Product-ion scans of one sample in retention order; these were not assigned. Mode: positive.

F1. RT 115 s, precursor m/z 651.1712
Intense (over 30%): m/z 235.0274; 395.0793; 413.0899
Moderate (10 to 30%): m/z 223.0274; 253.0380; 365.0688; 383.0797; 396.0829; 431.1005
Faint (up to 10%): m/z 205.0169; 335.0579; 353.0691

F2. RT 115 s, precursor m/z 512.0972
Intense (over 30%): m/z 387.0305; 405.0409; 435.0512
Moderate (10 to 30%): m/z 203.0700; 220.9891; 238.9995; 377.0460; 406.0443; 453.0620
Faint (up to 10%): m/z 185.0593; 250.9999; 274.9994; 293.0099; 388.0340; 417.0403; 436.0542

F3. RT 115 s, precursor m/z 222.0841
Intense (over 30%): m/z 149.0594; 205.0856
Moderate (10 to 30%): m/z 75.0440; 135.0438; 145.0645; 159.0802; 187.0754
Faint (up to 10%): m/z 57.0337; 107.0490; 119.0490; 147.0437; 149.0232; 150.0629; 186.0629; 206.0895

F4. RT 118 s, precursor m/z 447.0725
Intense (over 30%): m/z 220.9892; 238.9997; 351.0304; 381.0410; 411.0516
Moderate (10 to 30%): m/z 250.9997; 335.0357; 350.0226; 363.0305; 382.0442
Faint (up to 10%): m/z 161.0595; 202.9771; 221.9921; 337.0511; 352.0339; 412.0552

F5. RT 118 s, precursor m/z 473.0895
Intense (over 30%): m/z 223.0274; 235.0273; 253.0379; 389.0462; 395.0792; 396.0827; 419.0565; 437.0669
Moderate (10 to 30%): m/z 187.0752; 205.0167; 220.9893; 236.0309; 238.9996; 250.9997; 259.0049; 277.0153; 346.0276; 363.0305; 365.0692; 383.0827; 390.0493; 413.0910; 431.1008
Faint (up to 10%): m/z 145.0647; 241.0374; 254.0413; 335.0599; 361.0518; 366.0723; 393.0404; 401.0458; 406.0438; 407.0534; 414.0932; 438.0683; 455.0757

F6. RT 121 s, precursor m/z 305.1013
Intense (over 30%): m/z 113.0595
Moderate (10 to 30%): m/z 149.0594; 260.0942
Faint (up to 10%): m/z 114.0628; 133.0645; 179.0698; 192.0323; 223.0275; 235.0275; 262.0986; 263.1030; 274.9969; 288.0853

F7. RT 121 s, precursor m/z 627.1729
Intense (over 30%): m/z 235.0272; 395.0790; 413.0898; 431.1001
Moderate (10 to 30%): m/z 223.0273; 253.0378; 365.0685; 383.0793; 396.0824
Faint (up to 10%): m/z 205.0167; 217.0159; 335.0584; 414.0930; 432.1036

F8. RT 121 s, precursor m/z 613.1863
Intense (over 30%): m/z 321.0695
Moderate (10 to 30%): m/z 322.0731; 369.0905; 399.1013; 417.1124
Faint (up to 10%): m/z 209.0390; 351.0811; 380.1058; 381.0983

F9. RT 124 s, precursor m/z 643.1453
Intense (over 30%): m/z 351.0303; 381.0410; 411.0515
Moderate (10 to 30%): m/z 220.9890; 350.0230; 382.0438; 429.0613
Faint (up to 10%): m/z 238.9993; 352.0334; 363.0303; 412.0546; 428.0530; 447.0706

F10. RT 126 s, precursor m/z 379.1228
Intense (over 30%): m/z 135.0438
Moderate (10 to 30%): m/z 61.0398; 177.0543
Faint (up to 10%): m/z 114.0296; 133.0646; 136.0472; 247.0936

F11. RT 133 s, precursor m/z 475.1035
Intense (over 30%): m/z 135.0438; 427.0828; 457.0934
Moderate (10 to 30%): m/z 189.0907; 220.9892; 238.9997; 261.0205; 279.0309; 297.0412; 335.0358; 337.0149; 346.0277; 391.0620; 428.0860
Faint (up to 10%): m/z 133.0646; 136.0471; 146.9736; 161.0959; 171.0801; 204.9944; 250.9998; 277.0149; 347.0318; 369.0404; 409.0723; 458.0957

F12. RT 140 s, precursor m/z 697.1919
Intense (over 30%): m/z 261.0204; 279.0309; 297.0414; 473.0884
Moderate (10 to 30%): m/z 135.0438; 204.9943; 455.0779; 474.0913; 503.1353
Faint (up to 10%): m/z 146.9736; 206.9736; 262.0232; 295.0251; 319.0405; 425.0674; 504.1382

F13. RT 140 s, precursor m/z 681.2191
Intense (over 30%): m/z 457.1158
Moderate (10 to 30%): m/z 263.0585; 279.0534; 281.0689; 299.0794; 409.0947; 439.1052; 458.1192; 475.1264
Faint (up to 10%): m/z 110.0268; 112.9907; 128.9856; 131.0013; 146.9961; 207.0325; 221.0115; 225.0429; 297.0638

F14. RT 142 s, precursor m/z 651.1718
Intense (over 30%): m/z 281.0690; 457.1158
Moderate (10 to 30%): m/z 131.0013; 263.0585; 279.0536; 299.0795; 409.0948; 439.1053; 458.1194; 475.1265
Faint (up to 10%): m/z 112.9907; 128.9857; 146.9962; 149.0119; 221.0116; 498.1424

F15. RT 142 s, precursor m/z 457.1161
Intense (over 30%): m/z 131.0013; 135.0438; 149.0119; 263.0586; 281.0691; 299.0795; 409.0950; 439.1053; 457.1172
Moderate (10 to 30%): m/z 56.9650; 112.9907; 128.9856; 133.0646; 146.9962; 206.9737; 207.0326; 209.0117; 221.0112; 225.0430; 244.0852; 261.0201; 279.0540; 297.0375; 360.0870
Faint (up to 10%): m/z 84.9595; 205.9658; 217.0967; 223.9759; 245.0483; 262.0277; 266.0459; 272.0637; 282.0728; 304.0847; 410.0982; 440.1100

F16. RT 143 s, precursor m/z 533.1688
Intense (over 30%): m/z 281.0689; 309.0637
Moderate (10 to 30%): m/z 131.0013; 263.0584; 299.0795; 327.0742
Faint (up to 10%): m/z 112.9907; 149.0118; 310.0671; 487.1626

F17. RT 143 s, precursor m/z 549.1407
Intense (over 30%): m/z 261.0203; 297.0413; 325.0361; 503.1353
Moderate (10 to 30%): m/z 135.0438; 146.9736; 244.0851; 279.0306; 353.0672; 504.1384
Faint (up to 10%): m/z 110.0268; 133.0645; 164.9842; 189.0908; 204.9943; 262.0233; 326.0385; 411.0878; 501.1197

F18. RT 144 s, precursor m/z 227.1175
Intense (over 30%): m/z 135.0438; 136.0471
Moderate (10 to 30%): m/z 133.0646; 134.0679; 137.0489; 162.0990; 172.0834
Faint (up to 10%): m/z 144.0885; 146.0677; 190.0939; 208.1048

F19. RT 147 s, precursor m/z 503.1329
Intense (over 30%): m/z 261.0202; 297.0412; 503.1353
Moderate (10 to 30%): m/z 135.0438; 146.9736; 204.9943; 206.9734; 262.0247; 279.0306; 353.0672; 458.1011
Faint (up to 10%): m/z 164.9841; 202.9785; 205.9657; 218.9734; 220.9892; 298.0435; 411.0880; 457.1159; 459.1042; 501.1195

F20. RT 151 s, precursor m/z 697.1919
Intense (over 30%): m/z 261.0202; 297.0412; 473.0882
Moderate (10 to 30%): m/z 135.0437; 146.9735; 279.0307; 455.0776; 503.1352
Faint (up to 10%): m/z 164.9842; 204.9943; 262.0231; 319.0403; 353.0670; 425.0671; 474.0910; 504.1380

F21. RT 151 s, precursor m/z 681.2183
Intense (over 30%): m/z 281.0689; 457.1158
Moderate (10 to 30%): m/z 131.0013; 263.0584; 299.0794; 409.0946; 439.1052; 458.1190; 475.1265
Faint (up to 10%): m/z 112.9907; 128.9856; 149.0118; 279.0533; 498.1422

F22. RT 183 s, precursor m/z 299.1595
Intense (over 30%): m/z 56.0497; 74.0599; 102.0548; 198.1121; 255.1333; 299.1616
Moderate (10 to 30%): m/z 144.0652; 210.1121; 253.1540
Faint (up to 10%): m/z 84.0442; 102.0911; 123.1167; 142.0497; 153.0905; 156.1016; 193.1381; 199.1159; 208.1329; 209.1280; 227.1385; 238.1071; 254.1373; 256.1172; 281.1286

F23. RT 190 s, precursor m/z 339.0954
Intense (over 30%): m/z 187.0752; 293.0916; 339.0973
Moderate (10 to 30%): m/z 251.0810; 282.0757; 294.0950; 321.0884; 322.1083
Faint (up to 10%): m/z 150.0910; 159.0801; 179.1060; 234.0910; 263.0812; 264.0642; 277.0969; 302.1743; 320.1852; 322.1433

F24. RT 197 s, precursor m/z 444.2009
Intense (over 30%): m/z 303.1010; 321.1114
Moderate (10 to 30%): m/z 275.1063; 304.1044; 322.1148
Faint (up to 10%): m/z 149.0596; 187.0750; 217.0854; 260.0833; 297.0392; 319.0960

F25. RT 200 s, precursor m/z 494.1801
Intense (over 30%): m/z 120.0442; 138.0547; 149.0594; 179.0699; 316.1171
Moderate (10 to 30%): m/z 150.0541
Faint (up to 10%): m/z 133.0645; 139.0582; 317.1204

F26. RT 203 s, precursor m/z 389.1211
Intense (over 30%): m/z 389.1181
Faint (up to 10%): m/z 70.0651; 81.0697; 84.0807; 86.0962; 102.0913; 116.0704; 123.1167; 133.0646; 135.0439; 143.0940; 145.0646; 147.0436; 149.0595; 156.1379; 161.0592; 161.0958; 174.0544; 179.0700; 183.0412; 187.0748; 189.0544; 202.0490; 202.1070; 216.1227; 235.1431; 263.0581; 300.1236; 303.1330; 317.1100; 317.8802; 327.0829; 328.0873; 342.0953; 343.1554; 370.2582

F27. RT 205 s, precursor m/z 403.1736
Intense (over 30%): m/z 149.0594; 253.0855; 313.1063
Moderate (10 to 30%): m/z 133.0645; 135.0438; 145.0646; 147.0438; 161.0594; 179.0700; 189.0907; 201.0906; 219.1012; 230.1382
Faint (up to 10%): m/z 120.0441; 121.0645; 147.0801; 150.0629; 159.0801; 161.0956; 165.0544; 171.0801; 173.0959; 207.1014; 225.0896; 235.0747; 257.1129; 263.1614; 267.1014; 277.0858; 295.0956; 302.1601; 314.1098; 357.1670; 367.1545

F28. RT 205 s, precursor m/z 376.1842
Intense (over 30%): m/z 231.1100; 274.1158; 376.1817
Moderate (10 to 30%): m/z 192.0628; 207.1101
Faint (up to 10%): m/z 124.0731; 135.0439; 146.0210; 153.0880; 189.0268; 232.1134; 256.1057; 293.1104; 358.1710

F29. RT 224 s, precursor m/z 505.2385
Intense (over 30%): m/z 267.1697; 295.1643
Moderate (10 to 30%): m/z 84.0806; 168.1015; 323.1592
Faint (up to 10%): m/z 156.1015; 239.1748; 268.1729; 296.1676; 505.2378

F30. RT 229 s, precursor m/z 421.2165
Intense (over 30%): m/z 403.2097; 421.2191
Moderate (10 to 30%): m/z 206.1171; 224.1276; 290.1381
Faint (up to 10%): m/z 385.2005; 404.2128

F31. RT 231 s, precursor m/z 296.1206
Intense (over 30%): m/z 193.0492; 203.1062; 217.0854; 231.1012; 241.0853; 259.0960; 260.0995; 277.1064
Moderate (10 to 30%): m/z 69.0334; 204.1096; 205.0855; 213.0906; 229.0854; 232.1045; 242.0887; 278.1103
Faint (up to 10%): m/z 189.0908; 194.0526; 214.0941; 215.1066; 218.0889; 278.0806; 296.1211

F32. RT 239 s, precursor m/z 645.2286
Intense (over 30%): m/z 392.0654; 448.1280
Moderate (10 to 30%): m/z 336.0033; 393.0680; 449.1310
Faint (up to 10%): m/z 345.0158; 374.0549

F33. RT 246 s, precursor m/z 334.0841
Intense (over 30%): m/z 270.0417; 288.0521; 293.0576
Moderate (10 to 30%): m/z 311.0681; 334.0832
Faint (up to 10%): m/z 135.0438; 149.0594; 158.9735; 168.1015; 252.0303; 271.0444; 273.0751; 289.0543; 294.0601; 316.0637; 316.1173

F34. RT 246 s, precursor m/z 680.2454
Intense (over 30%): m/z 306.1117; 324.1221
Moderate (10 to 30%): m/z 149.0594; 150.0546; 187.0750; 307.1150; 316.1171
Faint (up to 10%): m/z 179.0699; 325.1255; 502.1847

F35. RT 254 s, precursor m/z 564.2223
Intense (over 30%): m/z 266.0807; 306.1118; 324.1223; 342.1328
Moderate (10 to 30%): m/z 187.0751; 217.0855; 243.0821; 261.0727; 287.0721; 315.1010; 367.1781
Faint (up to 10%): m/z 120.0441; 161.0592; 203.0699; 242.0866; 248.0701; 267.0840; 269.0608; 273.0914; 275.1062; 277.0848; 286.0760; 288.1014; 299.1053; 301.0856; 313.1212; 317.1164; 325.1255; 343.1357; 349.1677; 355.1310; 485.1399; 503.1511

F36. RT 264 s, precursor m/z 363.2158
Intense (over 30%): m/z 109.1010; 145.1009; 159.1165; 187.1478; 229.1581; 327.1946; 345.2052; 363.2181
Moderate (10 to 30%): m/z 81.0697; 83.0490; 85.0282; 87.0439; 95.0854; 107.0853; 115.0388; 119.0854; 121.1009; 123.0437; 133.1010; 147.1165; 157.1007; 188.1512; 201.1633; 205.1583; 275.0559; 309.1841; 317.0663; 345.0613
Faint (up to 10%): m/z 69.0698; 95.0489; 105.0696; 141.0544; 169.1005; 259.1317; 281.1891; 299.2002

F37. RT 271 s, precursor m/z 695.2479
Intense (over 30%): m/z 267.0309; 375.0876; 393.0984; 695.2476
Moderate (10 to 30%): m/z 235.0408; 329.0822; 356.0696; 357.0764; 374.0799; 376.0910; 394.1013; 416.1143; 514.1275
Faint (up to 10%): m/z 253.0517; 268.0337; 276.0674; 343.0615; 515.1328; 555.2011

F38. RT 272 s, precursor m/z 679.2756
Intense (over 30%): m/z 359.1153; 377.1261; 679.2756
Moderate (10 to 30%): m/z 237.0792; 255.0898; 378.1295; 400.1420
Faint (up to 10%): m/z 360.1181; 395.1365; 539.2306

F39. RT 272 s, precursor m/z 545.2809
Intense (over 30%): m/z 487.2428; 545.2835
Moderate (10 to 30%): m/z 368.1845; 382.2367; 488.2459
Faint (up to 10%): m/z 85.0637; 324.1948; 342.2056; 344.1846; 405.2413; 423.2519

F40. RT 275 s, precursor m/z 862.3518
Intense (over 30%): m/z 392.0652; 448.1277
Moderate (10 to 30%): m/z 336.0029; 393.0680; 449.1306
Faint (up to 10%): m/z 345.0156

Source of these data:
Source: Alternaria
Instrument: Q Exactive
This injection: extract: ethyl acetate; time: 3 weeks; method: C18 reverse phase, positive ESI, Q Exactive; material: fungal culture extract
Title: Chemical and Genetic Fungal Diversity
